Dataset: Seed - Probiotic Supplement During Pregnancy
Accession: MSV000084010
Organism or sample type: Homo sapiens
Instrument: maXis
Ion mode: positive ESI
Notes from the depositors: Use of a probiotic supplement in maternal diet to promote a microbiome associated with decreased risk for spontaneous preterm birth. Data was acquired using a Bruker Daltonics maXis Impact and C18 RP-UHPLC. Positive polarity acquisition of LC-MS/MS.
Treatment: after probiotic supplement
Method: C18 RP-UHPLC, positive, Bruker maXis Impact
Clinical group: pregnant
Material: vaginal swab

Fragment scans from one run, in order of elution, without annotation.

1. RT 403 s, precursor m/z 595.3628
| m/z | rel. int. |
|---|---|
| 89.059 | 1 |
| 121.066 | 1 |
| 133.086 | 1 |
| 247.205 | 1 |
| 291.233 | 1 |
| 552.307 | 1 |
| 592.353 | 1 |
| 592.855 | 1 |
| 593.359 | 1 |
| 595.362 | 100 |

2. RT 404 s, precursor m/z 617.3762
| m/z | rel. int. |
|---|---|
| 393.973 | 5 |
| 413.980 | 4 |
| 455.989 | 5 |
| 475.997 | 7 |
| 477.992 | 11 |
| 540.011 | 24 |
| 558.026 | 8 |
| 614.701 | 7 |
| 615.036 | 6 |
| 617.375 | 100 |

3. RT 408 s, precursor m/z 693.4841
| m/z | rel. int. |
|---|---|
| 133.086 | 1 |
| 337.109 | 1 |
| 341.205 | 1 |
| 379.155 | 2 |
| 690.425 | 13 |
| 690.928 | 8 |
| 691.324 | 1 |
| 691.426 | 6 |
| 691.926 | 1 |
| 693.484 | 100 |

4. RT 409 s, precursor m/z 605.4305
| m/z | rel. int. |
|---|---|
| 307.226 | 1 |
| 319.227 | 1 |
| 603.375 | 1 |
| 605.430 | 100 |

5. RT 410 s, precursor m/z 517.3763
| m/z | rel. int. |
|---|---|
| 516.330 | 1 |
| 516.827 | 1 |
| 517.376 | 100 |

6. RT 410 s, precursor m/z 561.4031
| m/z | rel. int. |
|---|---|
| 559.388 | 1 |
| 561.403 | 100 |

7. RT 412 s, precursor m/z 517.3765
| m/z | rel. int. |
|---|---|
| 89.059 | 1 |
| 133.086 | 1 |
| 385.181 | 1 |
| 395.138 | 1 |
| 515.368 | 1 |
| 517.376 | 100 |

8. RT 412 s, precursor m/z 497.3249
| m/z | rel. int. |
|---|---|
| 89.060 | 2 |
| 133.087 | 2 |
| 379.167 | 2 |
| 397.174 | 1 |
| 433.197 | 1 |
| 477.306 | 1 |
| 494.316 | 4 |
| 494.819 | 1 |
| 495.318 | 2 |
| 497.324 | 100 |

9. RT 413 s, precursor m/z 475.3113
| m/z | rel. int. |
|---|---|
| 473.350 | 100 |
| 475.310 | 39 |

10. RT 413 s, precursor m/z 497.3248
| m/z | rel. int. |
|---|---|
| 89.060 | 2 |
| 133.086 | 2 |
| 379.161 | 1 |
| 397.181 | 1 |
| 415.188 | 2 |
| 433.201 | 1 |
| 494.310 | 2 |
| 494.820 | 2 |
| 495.315 | 1 |
| 497.324 | 100 |

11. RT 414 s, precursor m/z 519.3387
| m/z | rel. int. |
|---|---|
| 517.377 | 64 |
| 519.338 | 100 |

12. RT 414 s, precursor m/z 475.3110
| m/z | rel. int. |
|---|---|
| 472.303 | 4 |
| 473.350 | 99 |
| 475.310 | 100 |

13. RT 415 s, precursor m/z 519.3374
| m/z | rel. int. |
|---|---|
| 133.084 | 1 |
| 516.328 | 3 |
| 516.830 | 2 |
| 517.376 | 30 |
| 519.337 | 100 |

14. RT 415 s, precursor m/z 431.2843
| m/z | rel. int. |
|---|---|
| 429.322 | 100 |
| 431.284 | 45 |

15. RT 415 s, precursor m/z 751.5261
| m/z | rel. int. |
|---|---|
| 751.526 | 100 |

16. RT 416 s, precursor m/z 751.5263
| m/z | rel. int. |
|---|---|
| 751.526 | 100 |

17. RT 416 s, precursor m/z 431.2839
| m/z | rel. int. |
|---|---|
| 89.059 | 5 |
| 428.281 | 6 |
| 428.772 | 10 |
| 429.322 | 75 |
| 431.283 | 100 |

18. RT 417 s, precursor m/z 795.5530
| m/z | rel. int. |
|---|---|
| 795.553 | 100 |

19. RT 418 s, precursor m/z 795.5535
| m/z | rel. int. |
|---|---|
| 795.553 | 100 |

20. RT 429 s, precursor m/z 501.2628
| m/z | rel. int. |
|---|---|
| 215.045 | 26 |
| 343.130 | 7 |
| 371.127 | 13 |
| 389.139 | 8 |
| 399.195 | 11 |
| 401.210 | 11 |
| 427.187 | 12 |
| 445.200 | 30 |
| 499.363 | 8 |
| 501.261 | 100 |

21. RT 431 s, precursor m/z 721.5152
| m/z | rel. int. |
|---|---|
| 325.205 | 1 |
| 355.283 | 1 |
| 417.262 | 1 |
| 719.440 | 1 |
| 719.477 | 1 |
| 721.514 | 100 |

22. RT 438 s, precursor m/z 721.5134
| m/z | rel. int. |
|---|---|
| 721.262 | 1 |
| 721.514 | 100 |

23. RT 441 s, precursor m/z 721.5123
| m/z | rel. int. |
|---|---|
| 359.160 | 1 |
| 719.453 | 1 |
| 719.497 | 1 |
| 721.513 | 100 |

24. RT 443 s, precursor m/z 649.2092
| m/z | rel. int. |
|---|---|
| 149.060 | 11 |
| 335.225 | 5 |
| 337.106 | 30 |
| 338.103 | 7 |
| 585.419 | 9 |
| 647.438 | 100 |
| 649.213 | 51 |

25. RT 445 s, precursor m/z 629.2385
| m/z | rel. int. |
|---|---|
| 189.016 | 2 |
| 261.112 | 35 |
| 262.118 | 3 |
| 409.128 | 37 |
| 410.132 | 8 |
| 507.200 | 8 |
| 626.013 | 3 |
| 626.347 | 4 |
| 626.683 | 2 |
| 629.240 | 100 |

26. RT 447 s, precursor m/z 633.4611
| m/z | rel. int. |
|---|---|
| 261.112 | 11 |
| 262.114 | 5 |
| 409.125 | 4 |
| 410.136 | 5 |
| 411.135 | 3 |
| 508.207 | 4 |
| 630.246 | 21 |
| 631.248 | 13 |
| 631.423 | 58 |
| 633.457 | 100 |

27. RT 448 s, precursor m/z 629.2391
| m/z | rel. int. |
|---|---|
| 189.016 | 3 |
| 261.111 | 33 |
| 262.115 | 6 |
| 287.093 | 3 |
| 409.128 | 33 |
| 410.136 | 6 |
| 507.202 | 16 |
| 508.203 | 4 |
| 627.427 | 2 |
| 629.240 | 100 |

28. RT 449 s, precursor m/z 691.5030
| m/z | rel. int. |
|---|---|
| 80.948 | 1 |
| 631.427 | 2 |
| 689.491 | 2 |
| 691.501 | 100 |

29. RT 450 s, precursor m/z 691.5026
| m/z | rel. int. |
|---|---|
| 670.361 | 1 |
| 688.490 | 1 |
| 689.363 | 1 |
| 689.416 | 2 |
| 689.481 | 1 |
| 691.502 | 100 |

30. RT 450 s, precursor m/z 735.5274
| m/z | rel. int. |
|---|---|
| 732.491 | 3 |
| 733.448 | 2 |
| 733.510 | 2 |
| 735.527 | 100 |

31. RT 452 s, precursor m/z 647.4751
| m/z | rel. int. |
|---|---|
| 337.108 | 4 |
| 531.265 | 1 |
| 645.395 | 1 |
| 645.452 | 2 |
| 647.474 | 100 |

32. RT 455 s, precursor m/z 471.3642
| m/z | rel. int. |
|---|---|
| 383.333 | 10 |
| 384.335 | 2 |
| 425.340 | 6 |
| 426.348 | 3 |
| 435.327 | 4 |
| 453.338 | 31 |
| 454.345 | 10 |
| 455.345 | 4 |
| 469.343 | 3 |
| 471.368 | 100 |

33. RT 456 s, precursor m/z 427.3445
| m/z | rel. int. |
|---|---|
| 125.058 | 3 |
| 125.096 | 4 |
| 151.075 | 8 |
| 179.069 | 10 |
| 197.083 | 6 |
| 207.066 | 7 |
| 207.139 | 3 |
| 225.074 | 14 |
| 381.354 | 2 |
| 427.342 | 100 |

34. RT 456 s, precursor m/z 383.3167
| m/z | rel. int. |
|---|---|
| 111.036 | 8 |
| 113.018 | 5 |
| 129.051 | 6 |
| 145.040 | 7 |
| 308.297 | 72 |
| 309.300 | 14 |
| 363.315 | 7 |
| 381.331 | 31 |
| 383.315 | 100 |

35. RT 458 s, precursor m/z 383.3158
| m/z | rel. int. |
|---|---|
| 111.036 | 7 |
| 127.032 | 10 |
| 363.321 | 4 |
| 381.332 | 21 |
| 383.316 | 100 |

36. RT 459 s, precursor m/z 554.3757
| m/z | rel. int. |
|---|---|
| 517.326 | 14 |
| 551.328 | 6 |
| 551.373 | 5 |
| 554.374 | 100 |

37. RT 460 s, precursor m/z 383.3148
| m/z | rel. int. |
|---|---|
| 111.034 | 5 |
| 127.034 | 5 |
| 129.049 | 4 |
| 363.315 | 4 |
| 381.276 | 2 |
| 381.331 | 23 |
| 383.316 | 100 |

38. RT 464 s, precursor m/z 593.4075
| m/z | rel. int. |
|---|---|
| 411.369 | 5 |
| 590.436 | 2 |
| 591.305 | 3 |
| 591.398 | 2 |
| 591.426 | 3 |
| 593.407 | 100 |

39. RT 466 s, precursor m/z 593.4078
| m/z | rel. int. |
|---|---|
| 159.117 | 3 |
| 393.353 | 3 |
| 411.365 | 5 |
| 535.359 | 2 |
| 590.373 | 4 |
| 590.435 | 20 |
| 591.391 | 3 |
| 591.435 | 13 |
| 593.406 | 100 |

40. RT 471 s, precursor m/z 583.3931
| m/z | rel. int. |
|---|---|
| 317.177 | 4 |
| 380.705 | 3 |
| 581.343 | 3 |
| 583.396 | 100 |

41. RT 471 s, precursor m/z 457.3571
| m/z | rel. int. |
|---|---|
| 119.085 | 4 |
| 121.101 | 10 |
| 123.120 | 4 |
| 149.097 | 5 |
| 175.147 | 4 |
| 191.178 | 4 |
| 193.122 | 5 |
| 421.345 | 9 |
| 440.322 | 6 |
| 457.357 | 100 |

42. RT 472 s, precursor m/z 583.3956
| m/z | rel. int. |
|---|---|
| 581.371 | 3 |
| 583.397 | 100 |

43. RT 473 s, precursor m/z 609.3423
| m/z | rel. int. |
|---|---|
| 159.115 | 3 |
| 393.354 | 7 |
| 411.363 | 8 |
| 412.366 | 4 |
| 588.037 | 3 |
| 588.367 | 3 |
| 588.708 | 2 |
| 607.327 | 42 |
| 607.411 | 6 |
| 609.344 | 100 |

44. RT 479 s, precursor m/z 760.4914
| m/z | rel. int. |
|---|---|
| 757.480 | 3 |
| 760.495 | 100 |

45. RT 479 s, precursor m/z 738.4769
| m/z | rel. int. |
|---|---|
| 261.110 | 1 |
| 601.317 | 2 |
| 735.462 | 1 |
| 736.415 | 2 |
| 738.478 | 100 |

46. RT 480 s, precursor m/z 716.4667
| m/z | rel. int. |
|---|---|
| 133.085 | 1 |
| 177.108 | 1 |
| 601.323 | 1 |
| 713.484 | 2 |
| 714.386 | 1 |
| 714.913 | 2 |
| 716.465 | 100 |

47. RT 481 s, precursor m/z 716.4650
| m/z | rel. int. |
|---|---|
| 177.115 | 1 |
| 337.108 | 1 |
| 511.366 | 1 |
| 713.495 | 1 |
| 714.400 | 1 |
| 714.885 | 2 |
| 716.466 | 100 |

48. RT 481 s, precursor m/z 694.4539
| m/z | rel. int. |
|---|---|
| 133.085 | 2 |
| 216.925 | 1 |
| 691.499 | 1 |
| 691.957 | 1 |
| 692.377 | 2 |
| 694.453 | 100 |

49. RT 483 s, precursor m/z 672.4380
| m/z | rel. int. |
|---|---|
| 144.082 | 1 |
| 669.421 | 1 |
| 670.862 | 1 |
| 672.438 | 100 |

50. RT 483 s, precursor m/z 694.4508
| m/z | rel. int. |
|---|---|
| 215.130 | 2 |
| 655.457 | 2 |
| 691.498 | 27 |
| 692.379 | 2 |
| 692.503 | 11 |
| 694.454 | 100 |

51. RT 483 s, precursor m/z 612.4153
| m/z | rel. int. |
|---|---|
| 179.068 | 4 |
| 283.267 | 7 |
| 315.097 | 5 |
| 317.174 | 4 |
| 609.336 | 15 |
| 609.393 | 5 |
| 610.334 | 6 |
| 610.395 | 4 |
| 610.443 | 5 |
| 612.416 | 100 |

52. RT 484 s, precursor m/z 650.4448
| m/z | rel. int. |
|---|---|
| 89.060 | 26 |
| 133.086 | 24 |
| 281.137 | 13 |
| 337.105 | 100 |
| 647.472 | 75 |
| 648.419 | 20 |
| 648.473 | 34 |

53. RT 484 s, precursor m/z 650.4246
| m/z | rel. int. |
|---|---|
| 177.113 | 1 |
| 337.105 | 3 |
| 647.474 | 7 |
| 647.931 | 1 |
| 648.359 | 1 |
| 648.475 | 3 |
| 650.425 | 100 |

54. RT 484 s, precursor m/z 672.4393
| m/z | rel. int. |
|---|---|
| 669.524 | 5 |
| 672.441 | 100 |

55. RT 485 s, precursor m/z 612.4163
| m/z | rel. int. |
|---|---|
| 233.151 | 3 |
| 265.121 | 3 |
| 269.135 | 3 |
| 315.100 | 2 |
| 609.341 | 9 |
| 609.414 | 3 |
| 609.467 | 2 |
| 610.345 | 5 |
| 610.429 | 3 |
| 612.415 | 100 |

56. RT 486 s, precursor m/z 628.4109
| m/z | rel. int. |
|---|---|
| 177.110 | 1 |
| 295.199 | 1 |
| 625.046 | 1 |
| 625.415 | 2 |
| 626.410 | 1 |
| 626.903 | 1 |
| 628.411 | 100 |

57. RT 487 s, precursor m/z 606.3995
| m/z | rel. int. |
|---|---|
| 89.059 | 1 |
| 329.186 | 1 |
| 603.445 | 11 |
| 604.332 | 1 |
| 604.449 | 5 |
| 606.397 | 100 |

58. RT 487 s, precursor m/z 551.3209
| m/z | rel. int. |
|---|---|
| 421.180 | 2 |
| 449.253 | 12 |
| 450.254 | 3 |
| 451.268 | 6 |
| 452.270 | 1 |
| 477.247 | 11 |
| 478.252 | 2 |
| 495.259 | 6 |
| 549.304 | 3 |
| 551.321 | 100 |

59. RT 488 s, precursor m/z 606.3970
| m/z | rel. int. |
|---|---|
| 551.311 | 3 |
| 603.444 | 12 |
| 604.441 | 5 |
| 606.398 | 100 |

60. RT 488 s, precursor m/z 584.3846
| m/z | rel. int. |
|---|---|
| 89.058 | 1 |
| 144.077 | 1 |
| 581.384 | 1 |
| 584.385 | 100 |

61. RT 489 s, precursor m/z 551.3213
| m/z | rel. int. |
|---|---|
| 133.089 | 2 |
| 449.252 | 15 |
| 450.257 | 3 |
| 451.266 | 7 |
| 477.248 | 15 |
| 478.252 | 3 |
| 495.255 | 6 |
| 549.308 | 3 |
| 549.373 | 2 |
| 551.321 | 100 |

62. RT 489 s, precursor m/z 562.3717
| m/z | rel. int. |
|---|---|
| 80.947 | 1 |
| 559.129 | 1 |
| 559.417 | 5 |
| 560.130 | 1 |
| 560.422 | 2 |
| 562.370 | 100 |

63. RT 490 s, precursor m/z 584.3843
| m/z | rel. int. |
|---|---|
| 581.402 | 5 |
| 582.348 | 3 |
| 582.385 | 3 |
| 584.386 | 100 |

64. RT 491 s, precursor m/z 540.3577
| m/z | rel. int. |
|---|---|
| 73.047 | 2 |
| 207.033 | 2 |
| 266.998 | 3 |
| 281.050 | 2 |
| 282.052 | 1 |
| 286.007 | 2 |
| 299.060 | 2 |
| 355.072 | 6 |
| 356.070 | 2 |
| 540.357 | 100 |

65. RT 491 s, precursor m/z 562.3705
| m/z | rel. int. |
|---|---|
| 559.132 | 68 |
| 559.409 | 7 |
| 560.135 | 64 |
| 560.417 | 4 |
| 562.369 | 100 |

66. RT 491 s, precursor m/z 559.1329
| m/z | rel. int. |
|---|---|
| 227.055 | 3 |
| 356.074 | 4 |
| 357.072 | 4 |
| 515.307 | 4 |
| 557.405 | 8 |
| 559.131 | 100 |

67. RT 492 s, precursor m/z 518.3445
| m/z | rel. int. |
|---|---|
| 475.325 | 1 |
| 477.341 | 3 |
| 515.337 | 2 |
| 518.344 | 100 |

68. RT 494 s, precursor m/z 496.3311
| m/z | rel. int. |
|---|---|
| 477.335 | 4 |
| 493.328 | 3 |
| 496.331 | 100 |

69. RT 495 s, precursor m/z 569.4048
| m/z | rel. int. |
|---|---|
| 567.315 | 4 |
| 569.403 | 100 |

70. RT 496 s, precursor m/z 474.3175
| m/z | rel. int. |
|---|---|
| 473.289 | 8 |
| 473.323 | 7 |
| 473.360 | 7 |
| 474.318 | 100 |

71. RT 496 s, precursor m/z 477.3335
| m/z | rel. int. |
|---|---|
| 463.282 | 3 |
| 474.319 | 15 |
| 474.814 | 13 |
| 475.321 | 9 |
| 477.335 | 100 |

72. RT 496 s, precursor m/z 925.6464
| m/z | rel. int. |
|---|---|
| 922.021 | 10 |
| 923.658 | 5 |
| 925.648 | 100 |

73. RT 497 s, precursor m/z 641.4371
| m/z | rel. int. |
|---|---|
| 305.160 | 4 |
| 639.464 | 5 |
| 641.439 | 100 |

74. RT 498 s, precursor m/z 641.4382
| m/z | rel. int. |
|---|---|
| 305.164 | 3 |
| 311.290 | 2 |
| 639.425 | 3 |
| 639.464 | 4 |
| 641.437 | 100 |

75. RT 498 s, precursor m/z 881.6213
| m/z | rel. int. |
|---|---|
| 879.631 | 3 |
| 881.622 | 100 |

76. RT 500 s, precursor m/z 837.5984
| m/z | rel. int. |
|---|---|
| 834.608 | 5 |
| 835.575 | 5 |
| 837.594 | 100 |

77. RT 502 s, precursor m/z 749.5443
| m/z | rel. int. |
|---|---|
| 747.508 | 10 |
| 749.542 | 100 |

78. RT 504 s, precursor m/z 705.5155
| m/z | rel. int. |
|---|---|
| 242.851 | 3 |
| 365.137 | 8 |
| 542.459 | 5 |
| 702.482 | 3 |
| 703.477 | 7 |
| 705.514 | 100 |

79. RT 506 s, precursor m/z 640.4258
| m/z | rel. int. |
|---|---|
| 325.199 | 7 |
| 637.467 | 6 |
| 638.607 | 5 |
| 640.426 | 100 |

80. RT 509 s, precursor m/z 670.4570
| m/z | rel. int. |
|---|---|
| 667.498 | 4 |
| 668.427 | 3 |
| 668.473 | 4 |
| 670.457 | 100 |

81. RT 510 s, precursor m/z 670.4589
| m/z | rel. int. |
|---|---|
| 242.854 | 2 |
| 667.076 | 2 |
| 667.413 | 3 |
| 667.510 | 2 |
| 670.458 | 100 |

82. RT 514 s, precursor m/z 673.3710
| m/z | rel. int. |
|---|---|
| 407.203 | 9 |
| 669.953 | 4 |
| 670.462 | 100 |
| 670.962 | 89 |
| 671.466 | 38 |
| 673.371 | 19 |

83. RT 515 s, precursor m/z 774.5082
| m/z | rel. int. |
|---|---|
| 80.949 | 3 |
| 337.110 | 3 |
| 715.955 | 3 |
| 774.511 | 100 |

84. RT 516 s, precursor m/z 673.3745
| m/z | rel. int. |
|---|---|
| 407.207 | 15 |
| 408.209 | 6 |
| 617.304 | 4 |
| 669.954 | 16 |
| 670.460 | 100 |
| 670.961 | 83 |
| 671.463 | 40 |
| 673.375 | 26 |

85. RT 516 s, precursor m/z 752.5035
| m/z | rel. int. |
|---|---|
| 133.090 | 2 |
| 749.563 | 1 |
| 752.495 | 100 |

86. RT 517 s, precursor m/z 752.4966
| m/z | rel. int. |
|---|---|
| 752.498 | 100 |

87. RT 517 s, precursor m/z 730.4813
| m/z | rel. int. |
|---|---|
| 729.501 | 2 |
| 729.932 | 1 |
| 730.484 | 100 |

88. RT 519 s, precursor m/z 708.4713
| m/z | rel. int. |
|---|---|
| 365.144 | 2 |
| 705.389 | 1 |
| 705.458 | 1 |
| 705.502 | 2 |
| 706.452 | 1 |
| 706.479 | 2 |
| 706.969 | 2 |
| 708.471 | 100 |

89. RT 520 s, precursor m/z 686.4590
| m/z | rel. int. |
|---|---|
| 479.270 | 1 |
| 683.477 | 1 |
| 686.458 | 100 |

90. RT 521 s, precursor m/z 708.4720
| m/z | rel. int. |
|---|---|
| 284.817 | 5 |
| 337.102 | 6 |
| 705.405 | 5 |
| 706.483 | 9 |
| 708.474 | 100 |

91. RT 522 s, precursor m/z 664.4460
| m/z | rel. int. |
|---|---|
| 663.486 | 1 |
| 664.445 | 100 |
| 664.864 | 1 |

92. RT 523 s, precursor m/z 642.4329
| m/z | rel. int. |
|---|---|
| 311.297 | 1 |
| 642.433 | 100 |

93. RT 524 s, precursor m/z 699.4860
| m/z | rel. int. |
|---|---|
| 664.945 | 3 |
| 699.487 | 100 |

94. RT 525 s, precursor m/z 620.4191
| m/z | rel. int. |
|---|---|
| 331.959 | 16 |
| 393.975 | 23 |
| 415.977 | 11 |
| 455.993 | 20 |
| 476.000 | 22 |
| 477.996 | 34 |
| 540.014 | 100 |
| 541.018 | 11 |
| 558.023 | 29 |
| 620.420 | 92 |

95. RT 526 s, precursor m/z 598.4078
| m/z | rel. int. |
|---|---|
| 184.889 | 2 |
| 598.405 | 100 |

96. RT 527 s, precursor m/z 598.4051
| m/z | rel. int. |
|---|---|
| 90.977 | 1 |
| 596.596 | 1 |
| 598.406 | 100 |

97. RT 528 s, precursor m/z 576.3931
| m/z | rel. int. |
|---|---|
| 575.419 | 3 |
| 576.392 | 100 |

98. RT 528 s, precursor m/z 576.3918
| m/z | rel. int. |
|---|---|
| 575.407 | 3 |
| 576.392 | 100 |

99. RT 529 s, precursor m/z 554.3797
| m/z | rel. int. |
|---|---|
| 89.061 | 1 |
| 298.356 | 1 |
| 551.397 | 1 |
| 551.637 | 6 |
| 552.335 | 1 |
| 552.645 | 1 |
| 554.378 | 100 |

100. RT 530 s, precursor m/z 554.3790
| m/z | rel. int. |
|---|---|
| 162.909 | 2 |
| 184.888 | 3 |
| 551.636 | 14 |
| 552.343 | 3 |
| 552.645 | 3 |
| 554.381 | 100 |
